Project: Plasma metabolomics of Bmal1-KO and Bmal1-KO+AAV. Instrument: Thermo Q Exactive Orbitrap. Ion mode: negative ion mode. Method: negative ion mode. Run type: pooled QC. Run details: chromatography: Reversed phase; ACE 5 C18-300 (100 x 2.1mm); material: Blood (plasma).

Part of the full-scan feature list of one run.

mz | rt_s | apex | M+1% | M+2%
586.972 | 40 | 4.0e4 | - | -
322.997 | 40 | 3.9e4 | - | -
222.958 | 40 | 3.6e4 | - | -
98.906 | 40 | 3.4e4 | - | -
392.972 | 40 | 2.7e4 | - | -
333.087 | 40 | 2.6e4 | - | -
385.122 | 40 | 1.0e5 | - | -
296.969 | 40 | 9.1e4 | - | -
401.095 | 40 | 7.5e4 | - | -
303.097 | 40 | 6.7e4 | - | -
274.972 | 40 | 5.8e4 | - | -
407.124 | 40 | 5.2e4 | - | -
423.097 | 40 | 4.5e4 | - | -
570.998 | 40 | 4.3e4 | - | -
397.982 | 40 | 4.0e4 | - | -
311.012 | 40 | 3.7e4 | - | -
459.137 | 40 | 3.6e4 | - | -
260.994 | 40 | 2.8e4 | - | -
315.020 | 40 | 2.8e4 | - | -
110.970 | 40 | 1.8e5 | - | -
280.995 | 40 | 1.2e5 | - | -
249.125 | 40 | 9.2e4 | - | -
287.123 | 40 | 7.7e4 | - | -
355.111 | 40 | 7.0e4 | - | -
437.136 | 40 | 7.0e4 | - | -
369.127 | 40 | 6.5e4 | - | -
369.147 | 40 | 6.2e4 | - | -
183.990 | 40 | 6.1e4 | - | -
453.110 | 40 | 5.0e4 | - | -
431.013 | 40 | 4.4e4 | - | -
527.127 | 40 | 4.1e4 | - | -
208.989 | 40 | 4.1e4 | - | -
638.985 | 40 | 3.4e4 | - | -
498.999 | 40 | 2.9e4 | - | -
608.963 | 41 | 1.4e5 | - | -
526.006 | 41 | 1.3e5 | - | -
316.947 | 41 | 1.2e5 | - | -
156.975 | 41 | 8.1e4 | - | -
339.137 | 41 | 5.6e4 | - | -
523.000 | 41 | 5.4e4 | - | -
660.977 | 41 | 1.4e5 | - | -
436.948 | 41 | 1.2e5 | - | -
473.991 | 41 | 1.1e5 | - | -
419.974 | 41 | 1.1e5 | - | -
556.949 | 41 | 1.0e5 | - | -
234.991 | 41 | 7.7e4 | - | -
317.113 | 41 | 7.4e4 | - | -
832.993 | 41 | 6.9e4 | - | -
72.992 | 41 | 5.8e4 | - | -
659.976 | 41 | 5.7e4 | - | -
774.037 | 41 | 5.6e4 | 110 | -
311.000 | 41 | 5.2e4 | - | -
475.111 | 41 | 3.7e4 | - | -
189.998 | 41 | 3.6e4 | - | -
384.935 | 41 | 2.6e4 | - | -
712.990 | 41 | 1.6e5 | - | -
162.983 | 41 | 1.3e5 | - | -
243.013 | 41 | 9.4e4 | - | -
716.583 | 41 | 8.7e4 | - | -
776.084 | 41 | 8.2e4 | - | -
711.991 | 41 | 7.1e4 | - | -
808.531 | 41 | 6.4e4 | 84 | -
689.028 | 41 | 6.1e4 | - | -
827.051 | 41 | 5.8e4 | - | -
982.593 | 41 | 5.2e4 | - | -
949.095 | 41 | 5.1e4 | - | -
504.937 | 41 | 4.8e4 | - | -
655.038 | 41 | 4.6e4 | - | -
921.043 | 41 | 1.3e5 | - | -
759.063 | 41 | 1.3e5 | - | -
299.973 | 41 | 1.1e5 | - | -
539.975 | 41 | 1.0e5 | - | -
828.097 | 41 | 8.9e4 | 140 | -
175.040 | 41 | 8.4e4 | - | -
956.085 | 41 | 7.7e4 | 107 | -
714.537 | 41 | 7.7e4 | 68 | -
691.078 | 41 | 7.1e4 | - | -
627.027 | 41 | 6.8e4 | - | -
780.978 | 41 | 6.6e4 | - | -
915.103 | 41 | 6.4e4 | - | -
937.019 | 41 | 6.4e4 | - | -
706.049 | 41 | 6.4e4 | 122 | -
880.611 | 41 | 6.4e4 | 71 | -
904.570 | 41 | 6.0e4 | - | -
332.983 | 41 | 5.2e4 | - | -
722.521 | 41 | 4.9e4 | 123 | -
913.057 | 41 | 4.8e4 | - | -
851.054 | 41 | 4.6e4 | - | -
507.027 | 41 | 1.8e5 | - | -
817.017 | 41 | 1.4e5 | - | -
266.010 | 41 | 1.2e5 | - | -
852.057 | 41 | 1.1e5 | 60 | -
147.024 | 41 | 1.1e5 | - | -
698.562 | 41 | 1.1e5 | - | -
707.051 | 41 | 9.4e4 | - | -
793.056 | 41 | 9.4e4 | - | -
732.556 | 41 | 9.1e4 | - | -
816.017 | 41 | 7.5e4 | - | -
764.005 | 41 | 7.4e4 | - | -
834.538 | 41 | 7.2e4 | - | -
